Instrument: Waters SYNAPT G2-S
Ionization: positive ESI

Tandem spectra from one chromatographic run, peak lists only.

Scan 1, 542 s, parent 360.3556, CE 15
#m/z	Intensität [%]
91.0534	12
109.0999	1
163.0746	3
169.0579	4
176.0914	1
191.0703	2
194.0784	1
204.9911	1
207.0664	2
241.0513	2
262.1299	1
268.2949	43
269.2942	4
269.3025	2
279.1542	1
283.2077	1
301.1160	2
360.3557	100

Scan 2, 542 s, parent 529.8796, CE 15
#m/z	Intensität [%]
173.0894	30
175.0491	48
181.1022	39
207.0854	30
235.1115	30
237.0891	64
309.1432	46
321.6806	36
336.1157	48
356.1355	100
361.1291	38
385.0813	32
387.7395	59
398.1568	32
409.1641	34
488.2037	47
495.3004	30
498.1920	46

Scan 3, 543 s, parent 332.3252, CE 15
#m/z	Intensität [%]
58.0637	1
91.0531	23
92.0558	1
161.0907	1
175.0156	1
188.1414	1
240.2638	58
241.2676	9
299.9912	1
329.2260	1
332.3252	100

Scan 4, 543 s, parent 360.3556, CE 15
#m/z	Intensität [%]
81.0333	2
91.0528	6
92.0567	3
94.0720	2
105.0701	4
123.0928	2
137.0413	2
155.0860	2
181.0829	2
190.1449	3
213.0558	3
224.1618	2
226.1044	2
242.1484	2
268.2961	44
269.2954	5
269.3023	4
360.3557	100

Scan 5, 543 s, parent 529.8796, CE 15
#m/z	Intensität [%]
105.0771	45
120.0898	60
131.0805	54
160.0169	45
215.1045	66
216.1347	53
228.0319	48
231.2061	53
245.1156	48
317.1269	100
358.0891	55
359.1136	48
376.6967	49
382.1558	47
440.6514	53
449.6697	67
488.3790	71
496.2134	71

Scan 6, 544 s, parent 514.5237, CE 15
#m/z	Intensität [%]
91.0549	5
130.1304	7
157.1015	4
176.0632	5
207.1828	6
225.1171	4
226.2512	6
240.2620	17
241.2674	7
283.9526	4
306.2109	5
333.1410	4
422.4604	33
422.7242	4
423.4655	8
497.1908	4
498.3208	4
514.5269	100

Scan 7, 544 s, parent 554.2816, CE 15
#m/z	Intensität [%]
174.0399	40
294.1491	43
340.1466	75
396.1618	37
413.1628	47
442.1601	30
459.1926	64
468.1725	82
485.1907	52
486.1707	44
486.1804	100
487.1777	55
499.2023	32
503.2019	89
503.2090	42
504.2082	70
520.2267	68
537.2563	36

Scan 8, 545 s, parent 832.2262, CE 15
#m/z	Intensität [%]
147.0639	26
207.0317	26
208.0290	14
221.0762	29
221.0824	49
266.9925	54
281.0427	31
281.0479	45
282.0432	15
341.0135	41
355.0633	100
356.0667	16
357.0605	26
416.0318	17
436.0665	16
503.0970	13
828.0310	17
832.2144	18

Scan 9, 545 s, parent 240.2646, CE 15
#m/z	Intensität [%]
66.0317	18
79.0542	7
108.0813	6
117.0703	14
119.0826	11
135.0656	11
140.0803	6
144.0527	6
155.0801	30
158.9741	9
165.0602	10
165.0685	8
166.9581	8
180.1018	16
181.0512	12
196.0351	7
210.1425	8
240.2651	100

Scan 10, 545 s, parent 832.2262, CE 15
#m/z	Intensität [%]
147.0633	11
221.0807	46
261.1199	11
266.9922	26
281.0449	53
282.0445	16
283.0426	14
300.0677	9
341.0068	14
341.0141	21
355.0622	100
356.0657	56
357.0622	29
415.0230	8
415.0322	11
416.0286	8
436.3310	10
832.2225	41

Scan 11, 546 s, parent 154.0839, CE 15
#m/z	Intensität [%]
109.0509	100
154.0861	94

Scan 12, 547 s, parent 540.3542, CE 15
#m/z	Intensität [%]
110.1044	12
154.0885	12
154.1185	13
170.1134	12
172.1259	17
172.1330	14
174.0678	11
305.2198	17
323.2291	18
341.2359	100
342.2458	16
384.6805	14
473.7994	11
486.1698	11
489.1986	15
518.2676	15
533.9956	14
540.3531	15

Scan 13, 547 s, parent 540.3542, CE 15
#m/z	Intensität [%]
81.0691	21
84.0810	11
154.1223	18
261.2270	13
287.2052	33
313.1461	17
323.2192	11
323.2288	26
324.2162	12
326.2260	23
341.2355	100
342.2382	20
439.1615	23
450.1573	17
460.6615	16
506.2285	14
512.2173	14
524.0859	22

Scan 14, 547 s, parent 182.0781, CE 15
#m/z	Intensität [%]
53.0468	58
54.0674	47
57.9251	42
69.0741	78
85.8747	56
96.0674	31
98.9133	61
98.9609	38
98.9763	45
100.1134	98
106.9681	36
139.0490	33
147.0635	64
163.0411	34
165.1445	52
168.0331	100
168.0472	41
168.1115	55

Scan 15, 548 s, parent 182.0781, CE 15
#m/z	Intensität [%]
55.0543	100
93.0583	13
94.0397	28
98.9743	17
126.0466	35
128.0594	18
136.1091	24
139.0030	32
150.0321	15
162.9301	32
165.0952	19

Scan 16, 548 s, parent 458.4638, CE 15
#m/z	Intensität [%]
91.0525	10
92.0482	8
162.0588	7
189.0870	8
198.2226	7
212.2333	42
220.1317	10
230.1280	10
279.1214	9
343.1522	8
366.3951	8
366.4080	51
367.4067	30
372.1399	10
386.3592	7
393.4313	10
406.1601	8
458.4652	100

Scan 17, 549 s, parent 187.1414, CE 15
#m/z	Intensität [%]
78.9189	27
82.0273	31
107.0855	35
120.0561	29
121.0630	21
122.9556	18
124.1063	12
124.1098	44
125.1116	20
139.9555	100
154.1401	25
161.0334	17
161.0635	23
171.0533	17

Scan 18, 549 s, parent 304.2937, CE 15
#m/z	Intensität [%]
77.0372	3
78.9849	3
91.0531	34
92.0559	7
135.1063	2
154.0827	5
162.1083	2
166.0838	3
169.0149	2
176.9494	2
189.0893	2
200.9107	2
212.2336	70
213.2347	9
213.2390	4
248.9823	3
272.0747	2
304.2942	100

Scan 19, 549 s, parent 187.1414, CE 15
#m/z	Intensität [%]
69.9577	41
72.0660	31
84.0438	80
110.9917	90
125.1136	45
128.1012	49
138.9525	31
143.0390	100
145.0239	33
149.0992	51
159.0820	53
168.0466	55
187.1415	51

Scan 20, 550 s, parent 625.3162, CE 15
#m/z	Intensität [%]
334.2525	30
348.1606	31
398.1130	25
428.0466	32
439.2026	26
451.1787	30
484.1935	26
485.8831	24
512.1725	23
512.1951	30
525.8892	77
530.2201	45
539.2030	36
557.2172	100
558.2230	44
564.4857	29
574.2507	35
611.8750	32

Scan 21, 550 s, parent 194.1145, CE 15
#m/z	Intensität [%]
77.0383	8
93.0427	27
93.0638	10
107.0466	28
113.9508	16
117.0708	8
119.1605	32
135.0418	100
135.0936	26
164.0442	8
167.0825	21
169.9455	13
178.1069	11
181.0329	15

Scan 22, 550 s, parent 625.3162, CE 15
#m/z	Intensität [%]
184.0696	23
228.1015	24
333.1432	25
438.1977	32
467.1955	23
468.2057	32
472.3221	24
511.2071	27
525.8901	71
526.8827	46
526.8928	37
528.8959	27
529.2105	55
557.2115	100
558.2153	30
574.2357	40
591.2559	24
591.2694	27

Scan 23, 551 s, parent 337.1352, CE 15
#m/z	Intensität [%]
83.0848	12
108.0788	9
109.0636	11
145.0661	7
154.0841	100
155.0866	9
168.0416	6
182.0767	19
183.0823	7
198.9159	6
216.0595	5
233.0399	6
251.1352	5
253.1077	6
263.2258	10
273.3004	8
283.1128	8
286.7316	6

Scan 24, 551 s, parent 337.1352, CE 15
#m/z	Intensität [%]
79.0528	6
101.0753	4
109.0620	11
133.0260	4
143.0841	4
154.0837	100
155.0851	7
171.0441	4
181.0074	3
181.0920	5
182.0784	30
188.0335	6
228.1288	4
246.1075	4
262.0959	4
273.0387	5
278.0617	5
334.0394	4

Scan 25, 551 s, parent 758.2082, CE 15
#m/z	Intensität [%]
73.0469	10
207.0268	40
221.0796	20
281.0486	100
282.0428	18
282.0497	14
283.0459	11
296.0919	16
300.9178	9
326.9580	16
333.6816	10
341.0133	24
342.0102	27
373.0463	9
429.0833	29
480.2221	9
668.8782	9
758.2045	25

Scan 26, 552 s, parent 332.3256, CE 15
#m/z	Intensität [%]
51.0076	1
91.0529	19
92.0560	1
115.0025	1
154.0839	1
186.0495	1
207.1700	1
215.8200	1
240.2645	53
241.2664	7
242.2700	1
277.1363	1
281.0728	1
302.0991	1
324.9155	1
332.3254	100

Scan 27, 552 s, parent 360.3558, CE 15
#m/z	Intensität [%]
91.0526	16
92.0539	1
101.8906	2
134.0970	2
135.9040	2
150.0899	3
178.0846	3
208.1431	4
226.2816	1
246.0747	2
268.1099	2
268.2963	43
269.2989	8
270.3043	1
271.7757	3
286.0553	1
357.4006	2
360.3564	100

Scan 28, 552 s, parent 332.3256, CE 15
#m/z	Intensität [%]
58.0634	1
65.0379	1
91.0533	28
92.0569	2
135.0767	1
240.2641	60
241.2666	7
241.2714	3
242.2710	1
288.1837	1
296.8523	1
332.3252	100

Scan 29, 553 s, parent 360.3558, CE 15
#m/z	Intensität [%]
91.0529	20
107.0483	2
121.0617	2
124.0852	1
135.0780	2
150.0864	2
160.8827	2
181.0860	2
216.1352	1
228.0533	3
231.0742	2
268.2949	33
268.7293	2
276.0341	1
317.1042	2
346.1303	2
355.1339	2
360.3543	100

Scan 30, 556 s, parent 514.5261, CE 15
#m/z	Intensität [%]
132.0789	8
159.8482	9
200.0841	8
240.2672	23
255.0774	6
294.1786	6
343.1032	6
344.7924	6
405.3782	9
411.2375	7
422.4658	52
423.4694	33
453.0653	16
456.0119	9
477.9426	9
482.2974	8
495.2476	8
514.5231	100

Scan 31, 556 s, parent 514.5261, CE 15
#m/z	Intensität [%]
147.0115	6
174.0872	5
240.2646	21
240.2706	6
294.7071	4
334.1907	4
390.7043	4
408.1444	5
422.4636	42
423.4648	4
442.9271	4
468.2635	7
475.0317	9
478.0702	5
488.7054	4
489.0484	5
512.2733	6
514.5266	100

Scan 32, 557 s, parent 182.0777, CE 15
#m/z	Intensität [%]
51.0508	90
57.0868	58
58.0248	73
63.0284	60
74.0428	74
86.8988	58
91.9657	77
92.8746	55
93.0553	61
100.1036	56
123.9677	58
139.8883	40
140.0538	60
141.0998	84
154.0871	55
167.1305	63
168.0443	100
170.0705	50

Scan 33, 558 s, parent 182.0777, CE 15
#m/z	Intensität [%]
71.8854	47
77.0376	50
100.1288	100
109.0754	47
137.1103	42
154.0844	64

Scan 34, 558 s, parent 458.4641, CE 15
#m/z	Intensität [%]
76.1039	36
127.0389	13
141.0747	13
172.1469	13
198.2184	16
212.2325	40
213.2384	23
270.1096	14
286.1241	13
294.2527	13
303.1473	14
366.3969	14
366.4070	27
367.4048	24
398.0967	14
410.4961	17
442.6875	16
458.4638	100

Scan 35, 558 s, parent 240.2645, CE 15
#m/z	Intensität [%]
68.9652	17
109.0623	25
111.0914	11
124.0912	11
132.9202	13
135.0783	9
136.0835	11
138.0891	9
138.9463	13
140.0706	19
142.0634	10
146.0817	10
149.0388	10
156.9572	16
159.0630	12
165.0435	10
223.2095	9
240.2628	100

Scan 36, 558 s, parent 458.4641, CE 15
#m/z	Intensität [%]
154.0848	12
158.0716	10
182.0842	10
212.2337	100
213.1472	9
213.2346	9
303.1541	9
307.8193	12
340.7965	12
366.4050	78
367.3997	18
367.4091	14
382.1938	15
425.1626	21
426.1506	20
456.3515	10
458.4594	87
458.4683	72

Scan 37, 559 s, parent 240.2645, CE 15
#m/z	Intensität [%]
84.0798	51
100.1138	25
104.0570	24
111.0754	34
127.0559	29
135.0084	67
135.0758	29
137.1114	32
138.9489	88
149.0384	41
161.0845	42
170.0933	34
190.9941	31
195.1089	35
196.0993	38
206.0271	43
240.2612	100
240.2671	79

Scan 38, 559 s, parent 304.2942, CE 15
#m/z	Intensität [%]
62.0736	2
64.9447	6
89.0575	2
91.0530	37
112.9236	4
141.1052	2
183.0311	3
190.1342	3
192.0604	3
210.9304	3
212.2337	85
213.2364	16
231.0950	6
233.1417	3
247.2071	3
268.0919	3
270.0890	3
304.2943	100

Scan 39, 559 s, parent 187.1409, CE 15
#m/z	Intensität [%]
101.0361	28
107.0470	22
113.0025	18
117.0680	15
118.0387	26
124.1082	49
132.9934	35
140.9676	100
146.0824	15
149.0287	38

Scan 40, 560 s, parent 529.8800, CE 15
#m/z	Intensität [%]
70.0695	40
102.8891	36
114.9623	100
134.9370	91
197.0587	37
245.2123	35
312.0440	36
339.3800	58
345.0233	42
351.7141	44
363.9324	38
424.4525	45
430.9185	39
447.4539	63
452.8745	37
473.7421	45
491.4519	49
498.9705	58

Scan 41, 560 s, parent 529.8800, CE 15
#m/z	Intensität [%]
65.9814	62
176.1216	99
205.0254	56
221.1130	57
225.0991	67
262.0511	68
287.1495	70
345.8051	62
352.1580	100
359.1764	62
380.9857	62
403.2326	61
411.2207	67
481.6814	63
502.2173	58
504.5584	63
512.2020	58
516.1955	65

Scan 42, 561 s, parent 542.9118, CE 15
#m/z	Intensität [%]
80.0929	31
104.9840	31
112.1196	52
180.1106	42
272.1257	33
329.1284	32
368.1454	29
396.0392	45
397.2236	100
429.7128	44
441.2754	31
454.3646	48
472.1851	29
485.7785	48
512.8569	29
524.2811	30
532.6228	32
535.3399	56

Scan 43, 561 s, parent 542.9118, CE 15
#m/z	Intensität [%]
188.1474	60
252.0981	52
253.8972	67
260.1216	48
278.2712	61
325.8175	56
331.3363	51
349.3173	45
353.3213	66
408.4553	70
422.0708	70
427.8448	73
428.8613	100
432.1842	84
439.1711	45
440.0458	44
496.2514	49
521.3138	55

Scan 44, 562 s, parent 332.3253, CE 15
#m/z	Intensität [%]
65.0385	1
75.9377	1
91.0527	19
92.0563	2
148.0893	1
184.0435	1
240.2641	47
241.2680	9
242.2717	1
327.1115	1
332.3247	100

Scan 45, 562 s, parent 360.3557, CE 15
#m/z	Intensität [%]
67.0132	1
91.0526	16
121.0646	1
128.0585	1
135.0775	2
138.9489	1
158.0709	1
163.0697	2
193.9938	2
226.9222	1
227.0658	2
254.7163	2
259.0547	1
268.2956	44
269.3012	18
270.3025	1
347.1581	2
360.3544	100

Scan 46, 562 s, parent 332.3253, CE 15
#m/z	Intensität [%]
91.0533	24
92.0549	1
240.2639	50
241.2691	7
242.0809	1
242.2703	1
281.8304	1
289.1734	1
332.3253	100

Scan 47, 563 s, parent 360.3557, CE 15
#m/z	Intensität [%]
91.0532	15
133.0658	1
134.0933	1
139.1186	1
143.0076	1
150.0931	2
177.0882	1
182.8785	2
194.0754	1
216.9044	1
217.1139	2
224.0885	1
252.0946	1
268.2961	45
269.2982	12
303.1955	1
320.2054	1
360.3564	100

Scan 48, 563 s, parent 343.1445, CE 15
#m/z	Intensität [%]
92.0534	10
137.1084	10
160.0931	30
161.0951	11
177.9177	13
178.1020	27
188.0877	100
205.1102	18
206.0969	83
207.0993	9
208.0957	9
211.2034	14
242.9198	11
263.1690	13
283.8922	13
302.9234	10
325.1362	9
343.1469	92

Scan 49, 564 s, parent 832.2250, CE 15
#m/z	Intensität [%]
147.0638	24
162.8019	14
207.0308	18
221.0791	53
222.0787	15
266.9904	48
266.9970	13
281.0450	73
341.0107	35
355.0641	100
357.0628	22
429.0886	12
488.0473	14
489.0400	13
654.9932	14
733.8868	13
809.3081	15
832.2262	36

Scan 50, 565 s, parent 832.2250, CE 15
#m/z	Intensität [%]
147.0637	15
221.0795	19
221.0846	13
266.9915	27
281.0448	27
281.0511	25
282.0497	25
283.0428	17
355.0642	100
356.0600	15
356.0696	16
357.0570	11
357.0665	26
415.0301	17
429.0828	16
524.1160	13
600.6424	13
832.2207	28

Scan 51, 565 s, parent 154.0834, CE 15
#m/z	Intensität [%]
51.0005	22
63.9984	25
71.0005	33
85.9824	34
89.0279	26
89.9668	100
93.0405	27
110.0675	45
114.0574	34
123.9155	77
129.0700	36
132.1458	69
132.8749	32
135.8669	32
136.9534	26
138.8742	39
148.8790	55
148.9424	23

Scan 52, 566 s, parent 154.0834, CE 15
#m/z	Intensität [%]
61.3059	62
65.6893	100
80.3191	70
84.3741	32
98.0563	49
154.0854	77

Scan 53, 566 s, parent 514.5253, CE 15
#m/z	Intensität [%]
123.9168	6
138.9264	5
156.8164	6
160.0822	9
198.8588	9
212.2336	7
215.7828	9
239.0485	7
240.2636	24
289.8176	6
316.1160	7
338.1346	6
343.8611	9
422.4641	43
423.4646	11
452.1905	7
495.7581	8
514.5255	100

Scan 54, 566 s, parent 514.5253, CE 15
#m/z	Intensität [%]
91.0527	8
136.0606	7
202.1105	4
229.1088	6
240.2665	11
254.1880	4
263.0805	4
267.2849	5
272.1228	4
314.6964	4
319.1291	6
327.0103	5
360.1516	4
422.4660	77
423.4698	11
463.7125	5
466.7421	3
514.5242	100

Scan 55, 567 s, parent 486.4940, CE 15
#m/z	Intensität [%]
64.0008	22
141.0350	16
212.2333	35
260.1234	27
305.1509	23
327.0021	23
331.1402	33
339.0852	18
351.1459	22
355.2079	15
356.0863	16
375.0733	18
394.4266	20
394.4394	40
395.4485	18
437.2627	31
442.8632	18
486.4965	100

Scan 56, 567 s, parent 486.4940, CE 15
#m/z	Intensität [%]
200.0859	9
212.2313	20
233.1094	9
261.1037	9
277.0303	12
285.1364	12
330.3107	10
331.1316	13
331.1406	9
333.1334	18
394.4372	35
395.4296	13
395.4375	37
419.3159	10
425.9786	11
462.8451	11
472.1783	16
486.4950	100

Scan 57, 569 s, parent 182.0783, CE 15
#m/z	Intensität [%]
58.9842	28
75.0853	51
79.0511	35
81.1006	32
99.1020	23
100.0218	38
109.0632	51
119.0673	28
124.0191	23
128.0593	22
140.9640	26
149.1368	24
154.0815	100
154.0870	63
157.0858	34
167.0709	26
175.1153	34
178.8109	33

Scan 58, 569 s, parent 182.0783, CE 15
#m/z	Intensität [%]
66.9065	27
95.0576	17
120.0598	40
122.0569	28
126.0874	24
150.0310	25
155.0636	21
156.0903	100

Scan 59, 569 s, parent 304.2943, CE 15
#m/z	Intensität [%]
58.0641	4
85.0524	2
85.9433	3
91.0531	21
128.0791	3
135.0985	4
142.8664	3
145.0636	2
154.0492	3
160.8269	3
189.0897	3
212.2331	68
213.2363	10
226.1781	3
242.0777	3
246.3038	3
285.2392	3
304.2952	100

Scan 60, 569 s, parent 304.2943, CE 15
#m/z	Intensität [%]
58.0641	4
84.0789	3
91.0535	31
92.0569	3
111.0765	2
116.9276	2
124.0701	2
128.1409	3
134.0942	3
210.9289	2
212.2337	69
213.2366	12
219.9733	2
221.1275	2
225.1160	4
225.9414	3
302.2764	2
304.2939	100

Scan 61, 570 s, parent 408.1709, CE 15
#m/z	Intensität [%]
81.0328	21
93.0691	14
105.0706	33
135.0776	30
137.0940	16
152.1026	22
180.0958	41
180.1013	40
181.0710	16
190.0834	19
208.0925	100
225.1203	35
253.1160	36
254.1165	16
272.0571	14
276.0867	17
286.0688	15
316.1284	17

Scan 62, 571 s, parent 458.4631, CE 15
#m/z	Intensität [%]
154.1940	10
177.1013	8
183.1445	9
198.2136	8
212.2311	18
213.1222	8
213.2406	31
269.2775	13
325.9576	8
326.2289	11
348.1354	12
366.1603	9
366.4020	61
385.7389	11
389.1282	10
400.8563	8
405.1614	9
458.4622	100

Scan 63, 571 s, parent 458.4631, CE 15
#m/z	Intensität [%]
121.0855	8
145.0980	13
147.0434	7
157.0092	8
195.1094	7
212.2360	19
223.0136	6
233.1495	8
247.1604	8
351.1440	8
364.6507	10
366.4034	65
367.3990	7
367.4089	10
378.4008	8
423.1632	6
440.1884	8
458.4635	100

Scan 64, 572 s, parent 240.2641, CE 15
#m/z	Intensität [%]
108.9767	53
116.9172	67
123.9756	70
131.9498	63
145.0824	50
145.1174	84
147.0761	50
163.1804	51
169.1510	100
170.0876	58
176.9832	50
187.8927	51
188.0741	63
223.1373	48
226.0191	56
230.8012	66
238.0285	80
240.2626	62

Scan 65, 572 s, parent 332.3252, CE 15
#m/z	Intensität [%]
58.0647	1
73.0861	1
91.0532	25
92.0553	2
97.9151	1
174.8009	1
204.9784	1
240.2645	44
241.2678	10
257.8367	1
259.9706	1
267.7586	1
284.8642	1
318.3000	1
332.3250	100

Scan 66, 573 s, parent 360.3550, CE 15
#m/z	Intensität [%]
91.0531	13
121.0642	2
126.0894	3
135.0771	2
150.0895	2
153.0928	2
172.9870	2
185.0225	2
206.0777	2
218.1509	3
268.2952	53
269.0048	2
269.2967	8
269.3020	4
283.1170	2
328.1254	3
339.3762	2
360.3562	100

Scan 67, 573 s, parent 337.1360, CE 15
#m/z	Intensität [%]
69.0687	6
78.9829	12
91.0527	6
96.0311	8
154.0836	100
155.0887	9
174.8505	8
182.0780	36
183.0842	6
187.0427	9
190.0287	5
214.0446	6
222.1033	8
230.1192	5
232.0555	7
251.1376	7
258.0813	6
278.0560	7

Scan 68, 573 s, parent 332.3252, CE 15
#m/z	Intensität [%]
58.0638	1
91.0531	21
92.0557	1
182.0788	1
189.1189	1
240.2645	47
241.2673	9
265.9426	1
332.3255	100

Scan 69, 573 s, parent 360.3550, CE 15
#m/z	Intensität [%]
91.0527	16
93.0595	2
134.0931	2
150.0919	2
153.0672	2
158.0926	3
161.0774	2
173.1125	2
178.0820	3
215.0953	2
253.1469	2
259.0580	2
268.2954	70
269.2986	12
270.7824	2
272.1351	2
347.9338	2
360.3575	100

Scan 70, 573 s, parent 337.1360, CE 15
#m/z	Intensität [%]
83.0856	10
95.0455	8
109.0626	12
137.0564	4
151.1220	4
154.0843	100
155.0876	15
156.0904	3
182.0764	19
182.0835	8
198.0743	5
216.0407	3
225.9319	4
235.1012	3
242.9232	4
244.9385	3
258.1575	3
260.0484	3

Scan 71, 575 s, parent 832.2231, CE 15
#m/z	Intensität [%]
207.0284	36
221.0787	41
244.1079	13
266.9957	35
281.0383	23
281.0469	79
282.0524	18
283.0445	26
295.0959	16
326.9581	14
341.0093	18
355.0652	100
356.0622	60
357.0588	28
415.0257	17
432.0817	13
828.1628	14
832.2171	25

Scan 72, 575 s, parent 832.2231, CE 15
#m/z	Intensität [%]
147.0622	24
221.0797	53
266.9950	48
281.0457	100
282.0459	20
341.0117	31
342.0077	16
343.0078	19
355.0620	98
356.0635	75
357.0646	32
415.0286	27
417.0213	17
430.0793	21
574.4559	21
669.2389	15
682.7082	17
832.2264	37

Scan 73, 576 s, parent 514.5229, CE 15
#m/z	Intensität [%]
175.9739	5
192.1070	12
200.7658	7
224.7569	5
240.2661	15
241.2683	6
247.1303	6
277.6991	9
336.0613	6
394.3473	5
405.1868	8
422.4615	36
422.4737	7
423.4636	9
458.6534	6
486.2029	7
507.1715	7
514.5231	100

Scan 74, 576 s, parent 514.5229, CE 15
#m/z	Intensität [%]
97.0276	3
133.0828	7
157.1331	4
197.9890	4
228.2629	4
240.2650	17
241.2651	6
242.9161	4
316.2050	4
422.4622	22
422.4711	6
423.4616	4
423.4703	6
424.1788	5
424.4689	5
480.1955	6
481.7052	6
514.5267	100
